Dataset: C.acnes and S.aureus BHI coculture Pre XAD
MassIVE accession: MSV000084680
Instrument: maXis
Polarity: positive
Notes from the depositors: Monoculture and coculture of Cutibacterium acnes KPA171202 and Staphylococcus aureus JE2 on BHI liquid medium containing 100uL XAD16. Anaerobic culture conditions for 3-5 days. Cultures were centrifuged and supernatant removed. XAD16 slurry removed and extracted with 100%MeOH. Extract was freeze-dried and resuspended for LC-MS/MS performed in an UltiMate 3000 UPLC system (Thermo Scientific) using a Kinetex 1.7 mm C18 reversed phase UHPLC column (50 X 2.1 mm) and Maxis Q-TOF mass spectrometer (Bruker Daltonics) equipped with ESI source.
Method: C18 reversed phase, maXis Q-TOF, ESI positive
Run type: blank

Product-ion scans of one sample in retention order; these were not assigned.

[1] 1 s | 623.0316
**abundant (> 50 %)** 540.006 / 623.031
**less abundant (10–50 %)** 477.989 / 558.017 / 393.971 / 475.995 / 455.987 / 415.973 / 413.977 / 331.954 / 541.008
**low abundance (≤ 10 %)** 351.962 / 289.943 / 457.984 / 353.957 / 290.929 / 287.948 / 291.939 / 373.965 / 269.937 / 478.990 / 559.021 / 395.969 / 333.950 / 391.976 / 329.958

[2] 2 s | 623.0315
**abundant (> 50 %)** 540.006 / 623.033
**less abundant (10–50 %)** 477.990 / 558.017 / 475.994 / 393.972 / 455.988 / 415.972 / 413.978 / 541.008 / 331.953
**low abundance (≤ 10 %)** 351.961 / 289.944 / 457.985 / 373.965 / 353.955 / 291.940 / 290.928 / 287.948 / 559.017 / 125.992 / 269.939 / 329.959 / 478.987

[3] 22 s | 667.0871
**abundant (> 50 %)** 622.023
**less abundant (10–50 %)** 623.037 / 558.014
**low abundance (≤ 10 %)** 409.041 / 540.001 / 393.977 / 424.887 / 255.841 / 112.050 / 243.052 / 559.014

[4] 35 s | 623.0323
**abundant (> 50 %)** 540.005 / 623.031
**less abundant (10–50 %)** 477.989 / 558.017 / 393.970 / 455.986 / 475.994 / 413.977 / 331.953 / 415.972 / 541.008
**low abundance (≤ 10 %)** 351.959 / 289.942 / 457.983 / 353.955 / 478.987 / 269.936 / 287.947 / 373.962 / 333.949 / 329.956 / 559.020 / 291.939 / 290.927 / 395.966 / 311.947

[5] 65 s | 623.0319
**abundant (> 50 %)** 540.006 / 623.031
**less abundant (10–50 %)** 477.991 / 558.017 / 475.995 / 393.972 / 455.989 / 413.978 / 415.974 / 331.953 / 541.009
**low abundance (≤ 10 %)** 289.943 / 351.961 / 457.985 / 478.988 / 353.955 / 329.958 / 373.965 / 559.020 / 269.936 / 395.968 / 291.938 / 290.928 / 333.950 / 287.948 / 311.948 / 125.993 / 204.974 / 352.946

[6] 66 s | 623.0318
**abundant (> 50 %)** 623.031 / 540.006
**less abundant (10–50 %)** 477.988 / 558.016 / 393.971 / 475.993 / 455.988 / 413.976 / 415.972 / 331.953 / 541.010
**low abundance (≤ 10 %)** 351.959 / 289.944 / 457.984 / 353.955 / 559.018 / 395.966 / 478.987 / 291.939 / 287.947 / 329.956 / 391.974 / 373.963

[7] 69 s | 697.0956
**abundant (> 50 %)** 622.031
**less abundant (10–50 %)** 623.028 / 624.035
**low abundance (≤ 10 %)** 331.952 / 217.991 / 479.433 / 540.011 / 472.177 / 353.942

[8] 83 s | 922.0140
**abundant (> 50 %)** 922.010
**less abundant (10–50 %)** 622.023 / 301.145
**low abundance (≤ 10 %)** 644.013 / 626.076 / 355.213

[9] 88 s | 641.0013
**abundant (> 50 %)** 602.029
**less abundant (10–50 %)** 562.009 / 603.027 / 589.160 / 227.023

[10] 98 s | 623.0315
**abundant (> 50 %)** 623.031 / 540.006
**less abundant (10–50 %)** 477.990 / 558.017 / 393.971 / 475.994 / 455.987 / 413.978 / 415.973 / 541.008 / 331.954
**low abundance (≤ 10 %)** 351.961 / 457.983 / 289.943 / 353.955 / 478.987 / 269.936 / 373.966 / 395.967 / 287.948 / 559.020

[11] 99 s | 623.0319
**abundant (> 50 %)** 540.007 / 623.032
**less abundant (10–50 %)** 477.989 / 558.017 / 475.993 / 393.971 / 455.988 / 413.978 / 415.972 / 541.009 / 331.953
**low abundance (≤ 10 %)** 351.959 / 289.944 / 457.983 / 559.020 / 373.964 / 478.988 / 287.948 / 353.956 / 290.928 / 395.966 / 291.938 / 269.936 / 333.948 / 125.991

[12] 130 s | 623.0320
**abundant (> 50 %)** 540.005 / 623.032
**less abundant (10–50 %)** 477.989 / 558.016 / 393.971 / 475.994 / 455.987 / 413.977 / 415.972 / 331.954 / 541.009
**low abundance (≤ 10 %)** 351.959 / 457.983 / 289.944 / 353.957 / 373.963 / 290.929 / 269.936 / 478.989 / 559.021 / 333.952 / 395.965 / 287.950

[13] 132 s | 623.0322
**abundant (> 50 %)** 623.032 / 540.007
**less abundant (10–50 %)** 477.990 / 558.017 / 475.994 / 393.970 / 455.987 / 413.977 / 415.972 / 541.009
**low abundance (≤ 10 %)** 331.954 / 351.961 / 457.983 / 289.944 / 353.955 / 478.991 / 559.018 / 287.948 / 333.950 / 373.966 / 269.937

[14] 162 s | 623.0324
**abundant (> 50 %)** 540.006 / 623.032
**less abundant (10–50 %)** 477.990 / 558.016 / 393.970 / 475.993 / 455.986 / 415.972 / 413.976 / 541.009 / 331.954
**low abundance (≤ 10 %)** 289.943 / 351.960 / 457.983 / 478.988 / 353.957 / 287.946 / 269.937 / 373.964 / 290.927 / 395.965

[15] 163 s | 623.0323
**abundant (> 50 %)** 623.033 / 540.007
**less abundant (10–50 %)** 477.990 / 558.018 / 393.970 / 475.994 / 455.989 / 413.975 / 415.973 / 331.953 / 541.009
**low abundance (≤ 10 %)** 351.960 / 289.943 / 457.983 / 395.967 / 478.994 / 373.965 / 290.929 / 287.947 / 353.953 / 329.957 / 291.939

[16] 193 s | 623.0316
**abundant (> 50 %)** 623.032 / 540.006
**less abundant (10–50 %)** 477.989 / 558.017 / 475.993 / 393.971 / 455.988 / 413.977 / 415.973 / 541.008 / 331.954
**low abundance (≤ 10 %)** 351.961 / 289.943 / 290.927 / 457.986 / 329.957 / 559.018 / 478.989 / 287.949 / 353.956 / 373.965 / 291.938 / 333.950 / 395.968 / 352.946

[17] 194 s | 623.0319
**abundant (> 50 %)** 540.007 / 623.031
**less abundant (10–50 %)** 477.990 / 558.016 / 393.971 / 475.995 / 455.987 / 413.978 / 415.974 / 331.953 / 541.010
**low abundance (≤ 10 %)** 351.961 / 289.944 / 457.984 / 478.987 / 395.967 / 373.967 / 291.938 / 290.927 / 333.948 / 353.954 / 287.948 / 559.021 / 329.958

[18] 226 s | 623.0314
**abundant (> 50 %)** 540.005 / 623.032
**less abundant (10–50 %)** 477.988 / 558.016 / 475.993 / 393.970 / 455.986 / 415.971 / 413.976 / 541.008 / 331.953
**low abundance (≤ 10 %)** 351.959 / 457.984 / 289.942 / 395.966 / 269.936 / 333.949 / 373.963 / 478.986 / 559.019 / 291.939 / 353.953 / 287.947

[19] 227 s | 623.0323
**abundant (> 50 %)** 540.005 / 623.031
**less abundant (10–50 %)** 477.988 / 558.016 / 393.970 / 475.993 / 455.986 / 413.976 / 415.971 / 331.953 / 541.008
**low abundance (≤ 10 %)** 351.959 / 289.942 / 395.966 / 457.984 / 353.955 / 478.989 / 559.020 / 333.950 / 287.946 / 290.927

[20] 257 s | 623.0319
**abundant (> 50 %)** 540.006 / 623.031
**less abundant (10–50 %)** 477.990 / 558.017 / 393.971 / 475.994 / 455.987 / 415.974 / 413.977 / 541.008
**low abundance (≤ 10 %)** 331.953 / 351.960 / 457.982 / 289.943 / 478.987 / 559.018 / 353.954 / 287.948 / 290.928 / 333.949 / 395.967 / 269.937 / 373.962 / 329.959

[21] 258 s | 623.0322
**abundant (> 50 %)** 623.030 / 540.005
**less abundant (10–50 %)** 477.988 / 558.016 / 393.971 / 475.992 / 455.987 / 415.972 / 413.976 / 331.954 / 541.008
**low abundance (≤ 10 %)** 351.960 / 289.943 / 457.983 / 373.963 / 478.990 / 287.946 / 353.954 / 329.958 / 395.967 / 333.949 / 391.974

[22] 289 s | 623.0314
**abundant (> 50 %)** 623.032 / 540.006
**less abundant (10–50 %)** 477.990 / 558.017 / 475.994 / 393.971 / 455.988 / 413.977 / 415.973 / 331.954 / 541.010
**low abundance (≤ 10 %)** 351.962 / 457.984 / 289.945 / 395.967 / 478.988 / 287.948 / 269.937 / 353.956 / 559.021

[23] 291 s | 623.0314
**abundant (> 50 %)** 623.031 / 540.005
**less abundant (10–50 %)** 477.990 / 558.017 / 475.992 / 393.971 / 455.987 / 413.978 / 415.972 / 331.954 / 541.007
**low abundance (≤ 10 %)** 351.959 / 457.984 / 289.943 / 353.955 / 287.947 / 329.959 / 478.985 / 269.938 / 559.019 / 333.950 / 395.966 / 373.962

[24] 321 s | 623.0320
**abundant (> 50 %)** 540.007 / 623.032
**less abundant (10–50 %)** 477.990 / 558.017 / 475.994 / 393.970 / 455.987 / 413.977 / 415.973 / 331.955
**low abundance (≤ 10 %)** 541.010 / 289.943 / 351.960 / 457.982 / 353.953 / 478.985 / 333.950 / 291.940 / 395.968 / 559.018 / 269.937 / 373.967 / 311.948 / 274.934 / 287.947

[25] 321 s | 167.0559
**abundant (> 50 %)** 151.024 / 124.088 / 120.079
**less abundant (10–50 %)** 152.022 / 167.058 / 133.012 / 98.061 / 98.985 / 114.954 / 134.018 / 156.998

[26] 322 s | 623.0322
**abundant (> 50 %)** 623.029 / 540.006
**less abundant (10–50 %)** 477.988 / 558.016 / 393.969 / 455.986 / 475.993 / 413.975 / 415.972 / 541.008 / 331.954 / 351.961
**low abundance (≤ 10 %)** 289.945 / 457.985 / 287.948 / 353.956 / 478.982 / 269.938 / 291.936 / 290.927 / 559.020 / 329.959 / 333.948

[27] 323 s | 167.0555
**abundant (> 50 %)** 151.026 / 120.082 / 124.087
**less abundant (10–50 %)** 115.002 / 96.072 / 124.000 / 152.029 / 133.013 / 165.108

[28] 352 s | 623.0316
**abundant (> 50 %)** 540.006 / 623.033
**less abundant (10–50 %)** 477.990 / 558.017 / 393.971 / 475.993 / 455.987 / 415.972 / 413.977 / 541.009 / 331.954
**low abundance (≤ 10 %)** 351.959 / 457.984 / 289.945 / 353.956 / 291.939 / 287.947 / 559.020 / 329.958 / 269.937 / 395.967 / 478.989 / 373.966

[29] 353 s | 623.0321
**abundant (> 50 %)** 540.005 / 623.032
**less abundant (10–50 %)** 477.989 / 558.016 / 393.970 / 455.988 / 475.994 / 415.973 / 413.977 / 331.955 / 541.008
**low abundance (≤ 10 %)** 351.960 / 289.944 / 457.984 / 291.938 / 353.955 / 478.990 / 269.936 / 287.947 / 395.969 / 333.951 / 559.020 / 125.992 / 329.958 / 391.973

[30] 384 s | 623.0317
**abundant (> 50 %)** 540.006 / 623.030
**less abundant (10–50 %)** 477.989 / 558.016 / 393.970 / 475.992 / 455.987 / 413.977 / 415.973 / 541.008 / 331.954
**low abundance (≤ 10 %)** 351.960 / 457.983 / 289.944 / 353.955 / 269.937 / 373.967 / 287.946 / 290.928 / 478.987 / 291.940 / 333.949 / 559.020 / 395.963 / 391.976 / 352.946 / 329.958 / 349.965 / 411.980 / 371.969 / 476.994 / 309.953

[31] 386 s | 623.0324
**abundant (> 50 %)** 540.006 / 623.032
**less abundant (10–50 %)** 477.990 / 558.016 / 393.970 / 475.993 / 455.987 / 415.974 / 413.978 / 331.954 / 541.009
**low abundance (≤ 10 %)** 351.959 / 457.984 / 289.942 / 290.927 / 353.957 / 291.941 / 287.946 / 478.993 / 391.973 / 395.965 / 333.950 / 373.964 / 125.991 / 411.984

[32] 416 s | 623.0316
**abundant (> 50 %)** 623.033 / 540.006
**less abundant (10–50 %)** 477.990 / 558.018 / 475.995 / 393.969 / 455.987 / 413.979 / 541.008 / 415.972 / 331.954
**low abundance (≤ 10 %)** 351.960 / 289.945 / 457.987 / 559.022 / 353.954 / 478.989 / 291.938 / 373.963

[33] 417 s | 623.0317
**abundant (> 50 %)** 540.006 / 623.031
**less abundant (10–50 %)** 477.988 / 558.016 / 475.992 / 455.988 / 393.971 / 413.975 / 331.953 / 415.971 / 541.008
**low abundance (≤ 10 %)** 351.959 / 289.942 / 457.984 / 287.947 / 329.959 / 353.954 / 290.925 / 559.018 / 269.937 / 333.950 / 311.945 / 478.987

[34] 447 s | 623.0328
**abundant (> 50 %)** 540.006 / 623.032
**less abundant (10–50 %)** 477.989 / 558.016 / 393.971 / 475.994 / 415.973 / 455.989 / 413.977 / 331.954 / 541.009
**low abundance (≤ 10 %)** 457.984 / 351.964 / 289.944 / 353.958 / 287.949 / 478.991 / 290.926 / 329.958 / 269.936 / 333.949 / 291.939 / 395.964 / 311.950 / 494.007

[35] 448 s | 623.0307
**abundant (> 50 %)** 540.007 / 623.033
**less abundant (10–50 %)** 477.990 / 558.017 / 475.994 / 393.971 / 455.986 / 415.976 / 413.976 / 331.954 / 541.011
**low abundance (≤ 10 %)** 457.986 / 351.960 / 289.944 / 373.964 / 353.955 / 291.939 / 287.947 / 559.022 / 329.958 / 391.979 / 269.939 / 311.948 / 290.926 / 333.953 / 349.968

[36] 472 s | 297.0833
**abundant (> 50 %)** 283.032 / 266.999
**less abundant (10–50 %)** 225.042 / 284.034 / 265.022 / 281.052
**low abundance (≤ 10 %)** 285.029 / 268.994 / 267.999 / 226.048 / 266.020 / 207.027 / 248.993 / 282.047 / 247.011 / 248.011 / 278.999 / 266.067 / 256.095

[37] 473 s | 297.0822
**abundant (> 50 %)** 283.030
**less abundant (10–50 %)** 267.001 / 225.043 / 281.051 / 284.032 / 285.027 / 265.017
**low abundance (≤ 10 %)** 268.000 / 268.992 / 248.992 / 227.022 / 266.022 / 286.018 / 282.052 / 223.031 / 226.040 / 229.004 / 247.015 / 209.013 / 191.002 / 214.122

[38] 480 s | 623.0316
**abundant (> 50 %)** 540.005 / 623.032
**less abundant (10–50 %)** 477.988 / 558.016 / 475.994 / 393.970 / 455.986 / 413.979 / 415.972 / 331.953 / 541.006
**low abundance (≤ 10 %)** 351.960 / 289.944 / 457.983 / 559.022 / 290.926 / 333.950 / 287.947 / 478.992 / 353.955 / 269.937 / 329.957 / 352.944 / 373.964 / 416.963 / 395.965

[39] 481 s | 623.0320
**abundant (> 50 %)** 540.005 / 623.031
**less abundant (10–50 %)** 477.989 / 558.016 / 393.969 / 475.994 / 455.987 / 415.972 / 413.977 / 331.954 / 541.007
**low abundance (≤ 10 %)** 351.960 / 457.982 / 289.945 / 353.954 / 373.964 / 287.945 / 269.936 / 290.930 / 329.957 / 559.021 / 311.947 / 125.992 / 478.992 / 395.966 / 291.937 / 309.949 / 391.975

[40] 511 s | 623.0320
**abundant (> 50 %)** 540.006 / 623.032
**less abundant (10–50 %)** 477.989 / 558.017 / 393.971 / 475.993 / 455.984 / 415.972 / 413.976 / 331.954 / 541.007
**low abundance (≤ 10 %)** 351.960 / 457.984 / 289.944 / 329.959 / 287.946 / 353.957 / 373.963 / 395.967 / 269.937 / 559.020 / 311.948 / 204.972 / 478.989 / 291.938 / 245.937
